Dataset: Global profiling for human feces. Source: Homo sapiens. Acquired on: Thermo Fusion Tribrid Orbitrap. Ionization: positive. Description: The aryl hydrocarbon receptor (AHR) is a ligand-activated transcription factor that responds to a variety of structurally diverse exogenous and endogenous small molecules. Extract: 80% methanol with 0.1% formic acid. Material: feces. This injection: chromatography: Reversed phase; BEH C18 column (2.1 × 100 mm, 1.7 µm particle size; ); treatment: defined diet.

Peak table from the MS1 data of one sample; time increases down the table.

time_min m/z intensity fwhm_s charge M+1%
5.33 353.2070 1.4e5 6 - -
5.33 302.2074 1.4e5 5 - -
5.33 306.6788 1.3e5 6 - -
5.33 354.2388 1.1e5 7 - -
5.33 362.2075 9.9e4 9 - -
5.35 164.0707 8.9e5 6 - -
5.35 182.0813 7.1e5 6 - -
5.35 254.0482 3.2e5 7 - -
5.35 223.1441 2.1e5 8 - -
5.35 264.1231 1.7e5 9 - -
5.35 262.1650 1.4e5 9 - -
5.35 223.1078 7.5e4 15 - -
5.37 279.2068 2.8e5 8 - -
5.37 307.0813 1.3e5 12 - -
5.37 244.1544 1.1e5 19 - -
5.37 370.1286 7.8e4 9 - -
5.39 309.1809 6.0e5 7 - -
5.39 323.1966 5.6e5 7 - -
5.39 343.1653 4.1e5 6 - -
5.39 198.1278 1.3e5 8 - -
5.39 374.2288 9.8e4 6 - -
5.39 259.1441 8.9e4 7 - -
5.41 116.0260 3.7e5 6 - -
5.41 207.0652 3.7e5 7 - -
5.41 315.0864 3.6e5 6 - -
5.41 127.5340 2.2e5 6 - -
5.41 125.0312 1.2e5 7 - -
5.41 133.0525 9.6e4 7 - -
5.41 184.1333 7.6e4 37 - -
5.43 106.0654 7.7e5 9 - -
5.43 141.0912 1.9e5 19 - -
5.43 178.2799 1.5e5 18 - -
5.43 240.1231 1.2e5 7 - -
5.43 346.2336 1.1e5 12 - -
5.43 274.1074 1.1e5 10 - -
5.43 299.6817 8.6e4 5 - -
5.43 105.0337 8.2e4 7 - -
5.43 198.0762 8.0e4 6 - -
5.43 90.0087 7.4e4 50 - -
5.45 461.2284 9.8e5 6 1 23
5.45 256.1179 2.2e5 7 - -
5.45 277.1184 1.6e5 8 - -
5.45 361.1395 1.5e5 7 - -
5.45 341.1707 1.5e5 12 - -
5.45 339.2026 1.0e5 8 - -
5.45 355.1863 9.1e4 22 - -
5.45 112.0872 7.2e4 54 - -
5.47 195.1380 1.0e6 7 1 14
5.47 275.1677 8.9e5 6 2 33
5.47 213.1485 6.6e5 7 - -
5.47 125.0599 6.5e5 8 - -
5.47 107.0858 4.5e5 15 - -
5.47 197.1172 4.3e5 7 - -
5.47 177.1275 4.1e5 7 - -
5.47 161.5518 4.0e5 6 - -
5.47 149.1326 2.7e5 8 - -
5.47 150.0438 2.5e5 6 - -
5.47 281.0785 2.2e5 7 - -
5.47 143.0857 2.0e5 6 - -
5.47 159.1169 1.3e5 7 - -
5.47 260.1493 1.3e5 7 - -
5.47 297.0420 8.7e4 5 - -
5.47 196.1193 7.9e4 198 - -
5.49 117.0701 1.2e6 6 1 7
5.49 516.3016 9.1e5 5 1 23
5.49 208.0968 7.9e5 7 - -
5.49 147.0805 7.7e5 7 - -
5.49 499.2750 5.4e5 5 - -
5.49 211.1077 3.3e5 10 - -
5.49 521.2570 2.7e5 5 - -
5.49 190.0863 2.6e5 7 - -
5.49 338.0684 2.3e5 7 - -
5.49 359.2288 2.0e5 6 - -
5.49 230.0787 1.6e5 5 - -
5.49 281.0697 1.5e5 5 - -
5.49 115.0544 1.5e5 7 - -
5.49 141.0386 1.4e5 6 - -
5.49 368.1493 1.4e5 11 - -
5.49 164.1152 8.2e4 9 - -
5.49 321.2173 7.7e4 5 - -
5.49 269.1136 7.7e4 10 - -
5.49 224.1282 7.5e4 14 - -
5.49 123.0919 7.1e4 70 - -
5.51 287.2329 7.5e5 7 1 17
5.51 125.0235 1.8e5 6 - -
5.51 257.1284 1.5e5 7 - -
5.51 381.1909 7.7e4 10 - -
5.51 317.1496 7.5e4 20 - -
5.53 133.0650 2.5e5 15 - -
5.53 258.1337 7.1e4 19 - -
5.55 363.1550 9.2e5 5 - -
5.55 121.1014 8.7e5 8 - -
5.55 157.0860 7.2e5 6 - -
5.55 193.0860 4.7e5 6 - -
5.55 301.0707 4.3e5 5 - -
5.55 83.0858 3.8e5 6 - -
5.55 270.0423 2.4e5 5 - -
5.55 211.0965 2.3e5 7 - -
5.55 332.2179 2.2e5 8 - -
5.55 175.0966 1.9e5 5 - -
5.55 257.0808 1.4e5 7 - -
5.55 255.1340 1.4e5 22 - -
5.55 201.1234 1.1e5 21 - -
5.57 275.1390 4.2e5 6 - -
5.57 111.0807 3.7e5 8 - -
5.57 309.0968 2.7e5 6 - -
5.57 129.0912 1.3e5 7 - -
5.57 127.5388 1.2e5 5 - -
5.57 103.0545 9.9e4 51 - -
5.57 270.1337 8.3e4 47 - -
5.59 151.1119 1.3e6 7 - -
5.59 227.1278 1.2e6 9 1 14
5.59 191.1067 8.7e5 8 1 12
5.59 105.0701 7.2e5 14 - -
5.59 155.0704 5.8e5 8 - -
5.59 147.1170 5.5e5 6 - -
5.59 131.0857 5.4e5 7 - -
5.59 109.1014 4.7e5 8 - -
5.59 224.0376 2.9e5 5 - -
5.59 175.1118 2.8e5 7 - -
5.59 229.1435 2.5e5 7 - -
5.59 374.2073 2.0e5 6 - -
5.59 251.1250 1.3e5 5 - -
5.59 239.1067 1.1e5 5 - -
5.59 273.0758 8.1e4 26 - -
5.61 209.1172 1.2e6 7 1 13
5.61 289.1183 1.2e6 6 1 21
5.61 167.1067 9.4e5 7 1 12
5.61 149.0962 7.0e5 7 - -
5.61 145.1013 6.4e5 7 - -
5.61 249.1096 3.8e5 6 - -
5.61 275.0914 2.7e5 14 - -
5.61 373.2445 2.0e5 7 - -
5.61 267.1704 1.6e5 7 - -
5.61 155.1068 1.6e5 7 - -
5.61 143.1181 1.4e5 8 - -
5.61 313.1070 1.2e5 5 - -
5.61 375.1915 9.8e4 10 - -
5.63 279.1703 9.1e5 7 1 17
5.63 441.2385 5.9e5 10 1 28
5.63 302.2074 2.7e5 7 - -
5.63 231.1703 2.1e5 8 - -
5.63 341.1495 1.4e5 19 - -
5.63 156.1384 1.4e5 8 - -
5.63 171.1129 1.2e5 12 - -
5.63 162.0553 1.2e5 33 - -
5.63 315.1703 1.0e5 7 - -
5.65 196.0968 1.3e6 5 1 11
5.65 476.3067 1.0e6 3 1 19
5.65 354.1448 5.6e5 6 1 19
5.65 335.1601 4.9e5 5 - -
5.65 226.1074 4.6e5 6 - -
5.65 459.2802 3.6e5 3 - -
5.65 321.1445 2.8e5 7 - -
5.65 294.1336 2.7e5 6 - -
5.65 306.1813 2.0e5 9 - -
5.65 288.1231 1.4e5 9 - -
5.65 337.1759 1.3e5 8 - -
5.65 323.1966 1.1e5 15 - -
5.65 266.1387 1.1e5 15 - -
5.65 283.6684 8.0e4 7 - -
5.65 366.2275 7.8e4 7 - -
5.67 177.0547 2.1e5 7 - -
5.67 200.1645 1.3e5 6 - -
5.67 289.6685 9.7e4 12 - -
5.68 246.1700 7.8e5 6 - -
5.68 295.1653 3.0e5 8 - -
5.68 298.6738 1.4e5 13 2 40
5.68 311.2077 1.2e5 6 - -
5.68 392.2182 1.2e5 6 - -
5.70 325.0820 2.4e5 4 - -
5.70 359.2289 1.4e5 7 - -
5.70 274.6632 1.3e5 14 - -
5.70 479.1219 1.3e5 5 - -
5.70 178.2809 9.9e4 12 - -
5.72 167.1180 4.3e5 9 - -
5.72 233.1537 3.4e5 6 - -
5.72 374.2287 2.0e5 8 - -
5.72 116.1072 1.7e5 12 - -
5.72 301.1548 1.4e5 8 - -
5.72 346.2337 1.2e5 6 - -
5.72 356.2181 1.1e5 7 - -
5.72 323.1126 7.7e4 8 - -
5.74 89.5070 1.1e6 120 - -
5.74 345.0970 8.2e5 6 1 18
5.74 380.1343 2.4e5 5 - -
5.74 316.2232 2.1e5 7 - -
5.74 318.1814 1.9e5 7 - -
5.74 516.3019 1.6e5 7 - -
5.74 439.1867 1.1e5 6 - -
5.74 499.2753 8.4e4 5 - -
5.74 261.1235 7.9e4 7 - -
5.74 205.1588 7.8e4 8 - -
5.76 207.1016 5.6e5 9 - -
5.76 461.3013 5.3e5 5 - -
5.76 332.2181 1.9e5 6 - -
5.76 265.1044 1.5e5 8 - -
5.76 188.0706 9.8e4 15 - -
5.76 266.1023 6.9e4 39 - -
5.78 119.0858 1.2e6 7 1 10
5.78 225.1122 5.9e5 8 1 13
5.78 318.0973 3.6e5 5 - -
5.78 189.0911 3.0e5 8 - -
5.78 243.1228 2.9e5 8 - -
5.78 136.0395 2.4e5 5 - -
5.78 165.0547 2.3e5 11 - -
5.78 183.0653 1.9e5 14 - -
5.78 163.0391 1.3e5 7 - -
5.78 215.0915 1.0e5 6 - -
5.78 370.1286 9.1e4 20 - -
5.78 161.5519 7.9e4 5 - -
5.80 323.1602 6.7e5 11 1 20
5.80 543.3015 5.8e5 5 - -
5.80 227.1390 4.2e5 12 - -
5.80 565.2835 3.0e5 3 - -
5.80 303.1340 2.1e5 7 - -
5.80 363.1551 1.3e5 7 - -
5.80 207.1856 1.0e5 8 - -
5.80 341.1857 8.8e4 8 - -
5.82 347.1577 2.9e5 5 - -
5.82 238.1074 2.3e5 8 - -
5.82 376.2231 1.9e5 8 - -
5.82 137.0792 1.4e5 12 - -
5.82 504.2343 1.4e5 5 - -
5.82 311.0914 9.0e4 14 - -
5.82 265.1182 8.9e4 8 - -
5.84 446.3266 2.5e5 6 - -
5.84 340.1866 1.9e5 5 - -
5.84 262.1074 8.1e4 39 - -
5.84 285.1233 7.3e4 6 - -
5.86 267.1590 8.5e5 6 1 16
5.86 302.2074 2.5e5 6 - -
5.86 244.1180 8.6e4 13 - -
5.86 336.1918 8.4e4 12 - -
5.88 211.1329 9.1e5 8 - -
5.88 305.1495 3.7e5 6 - -
5.88 265.1547 1.8e5 7 - -
5.88 143.1180 7.7e4 6 - -
5.88 205.0971 7.1e4 11 - -
5.92 257.0896 3.8e5 5 - -
5.92 344.2544 2.9e5 15 1 18
5.92 166.5496 1.6e5 5 - -
5.92 478.3164 1.3e5 5 - -
5.92 450.1548 1.2e5 6 - -
5.92 191.0815 1.1e5 6 - -
5.92 364.1393 1.0e5 5 - -
5.92 213.1597 8.1e4 25 - -
5.92 184.1333 8.0e4 118 - -
5.94 258.1700 4.9e5 7 - -
5.94 297.1683 3.3e5 7 2 25
5.94 288.1806 2.2e5 5 - -
5.94 313.1547 1.7e5 6 - -
5.94 270.1700 1.5e5 5 - -
5.94 178.2800 1.0e5 19 - -
5.96 520.3330 9.5e5 5 1 27
5.96 209.1172 6.1e5 15 - -
5.96 503.3064 2.9e5 5 - -
5.96 461.2283 2.7e5 6 - -
5.96 327.1550 2.2e5 6 - -
5.96 374.2075 1.4e5 6 - -
5.96 312.1446 1.4e5 8 - -
5.96 202.1438 1.4e5 8 - -
5.96 195.1016 1.2e5 21 - -
5.96 378.1548 1.2e5 15 - -
5.96 436.7582 8.8e4 5 - -
5.96 289.1708 8.1e4 5 - -
5.96 201.1234 7.0e4 7 - -
5.98 250.1802 3.7e5 7 - -
5.98 355.1864 1.5e5 6 - -
5.98 288.1631 1.5e5 7 - -
5.98 311.2077 8.9e4 5 - -
5.98 307.1177 8.7e4 14 - -
6.00 329.1019 9.9e4 12 - -
6.00 473.2396 9.4e4 7 - -
6.02 186.1125 7.4e5 9 1 11
6.02 337.1758 2.0e5 8 - -
6.02 241.1435 1.8e5 7 - -
6.02 278.1024 1.3e5 8 - -
6.02 337.1996 1.1e5 8 - -
6.02 347.1236 9.0e4 7 - -
6.02 318.1336 7.5e4 6 - -
6.02 293.1497 7.3e4 8 - -
6.04 301.1182 1.2e5 10 - -
6.04 361.1394 1.1e5 8 - -
6.04 319.1653 1.0e5 14 - -
6.04 323.1966 9.2e4 8 - -
6.04 277.1072 8.4e4 41 - -
6.05 150.0915 5.4e5 8 - -
6.05 560.3281 1.3e5 6 - -
6.05 272.0918 9.9e4 6 - -
6.05 260.1498 8.9e4 20 - -
6.08 604.3541 8.9e5 5 1 27
6.08 294.1702 4.3e5 5 - -
6.08 226.1074 4.0e5 7 - -
6.08 587.3276 3.9e5 5 - -
6.08 245.0445 3.9e5 6 - -
6.08 290.1962 1.5e5 5 - -
6.08 363.2027 1.2e5 5 - -
6.08 202.1226 7.7e4 7 - -
6.09 163.1118 1.3e6 5 - -
6.09 175.1482 8.3e5 6 1 14
6.09 231.1380 7.9e5 5 1 17
6.09 205.1587 7.6e5 5 - -
6.09 145.1013 6.6e5 5 - -
6.09 187.1481 5.4e5 5 - -
6.09 107.0858 4.2e5 7 - -
6.09 161.1326 3.5e5 9 - -
6.09 185.1325 2.9e5 4 - -
6.09 459.2127 2.4e5 6 - -
6.09 347.1577 2.4e5 8 - -
6.09 151.5751 2.3e5 6 - -
6.09 357.1809 2.2e5 10 - -
6.09 223.1692 2.1e5 6 - -
6.09 165.0547 1.9e5 11 - -
6.09 285.1697 1.9e5 5 - -
6.09 205.0859 1.7e5 10 - -
6.09 173.5700 1.6e5 4 - -
6.09 160.5804 1.2e5 5 - -
6.09 129.0701 1.1e5 5 - -
6.09 334.1645 9.9e4 6 - -
6.09 189.1274 8.6e4 16 - -
6.09 283.1289 8.6e4 11 - -
6.09 247.1078 8.4e4 7 - -
6.09 280.1597 6.9e4 8 - -
6.12 283.1540 5.4e5 7 - -
6.12 239.1642 4.0e5 8 - -
6.12 305.1496 3.8e5 9 - -
6.12 237.1485 3.6e5 7 - -
6.12 179.1067 3.4e5 10 - -
6.12 219.1380 3.3e5 7 - -
6.12 200.0918 2.4e5 11 - -
6.12 265.1435 2.2e5 8 - -
6.12 175.1118 1.9e5 8 - -
6.12 209.1537 1.2e5 12 - -
6.12 127.0949 9.0e4 20 - -
6.12 191.1431 8.8e4 20 - -
6.14 265.1183 9.2e4 13 - -
6.16 478.3166 9.2e4 5 - -
6.18 240.1594 1.1e6 7 1 16
6.18 257.1571 2.7e5 6 2 38
6.18 258.1701 2.1e5 7 - -
6.18 284.1645 2.1e5 5 - -
6.18 302.1750 1.5e5 5 - -
6.18 318.1813 7.1e4 5 - -
6.20 311.0913 9.1e5 6 1 19
6.20 259.1441 4.6e5 5 - -
6.20 310.1649 2.6e5 5 - -
6.20 269.1747 2.3e5 8 - -
6.20 306.1336 1.9e5 7 - -
6.20 265.1546 1.5e5 10 - -
6.20 289.1546 1.1e5 6 - -
6.20 288.1230 9.3e4 6 - -
6.20 241.1434 7.8e4 14 - -
6.21 564.3592 1.1e6 3 1 25
6.21 235.1077 6.2e5 8 1 13
6.21 547.3327 3.6e5 5 - -
6.21 327.0862 2.9e5 6 - -
6.21 209.0808 2.7e5 7 - -
6.21 322.1649 1.4e5 5 - -
6.21 339.1914 1.1e5 25 - -
6.21 243.1016 1.0e5 6 - -
6.21 512.2392 1.0e5 5 - -
6.21 293.0808 9.7e4 7 - -
6.24 317.1019 2.9e5 7 - -
6.24 353.2070 1.2e5 6 - -
6.24 253.1434 9.3e4 12 - -
6.24 199.1329 7.6e4 5 - -
6.24 221.1173 7.4e4 19 - -
6.24 307.1177 7.1e4 33 - -
6.25 289.0706 2.5e5 5 - -
6.25 195.1380 2.3e5 14 - -
6.25 331.1176 1.6e5 7 - -
6.25 330.1329 1.2e5 9 - -
6.25 267.1016 7.5e4 8 - -
6.28 235.0965 1.3e5 12 - -
6.28 239.0913 9.3e4 6 - -
6.28 273.1596 7.9e4 6 - -
6.28 284.1281 7.4e4 6 - -
6.30 350.6812 1.6e5 5 - -
6.30 235.1692 1.5e5 13 - -
6.30 341.7146 1.2e5 5 - -
6.30 383.1237 1.0e5 5 - -
6.30 272.1494 7.3e4 9 - -
6.30 229.1547 7.0e4 64 - -
6.32 343.1175 2.0e5 7 - -
6.32 361.1282 1.5e5 6 - -
6.32 375.1439 1.2e5 6 - -
6.32 157.1700 1.2e5 7 - -
6.32 604.3539 7.9e4 6 - -
6.32 284.2220 6.9e4 10 - -
6.33 316.1803 9.2e5 5 - -
6.33 324.6937 4.3e5 5 - -
6.33 648.3805 3.7e5 6 - -
6.33 327.1713 1.8e5 5 - -
6.33 631.3537 1.6e5 5 - -
6.33 246.1699 1.3e5 5 - -
6.33 228.1594 1.2e5 5 - -
6.33 345.0969 9.0e4 6 - -
6.33 269.1496 8.7e4 20 - -
6.33 324.1441 8.0e4 22 - -
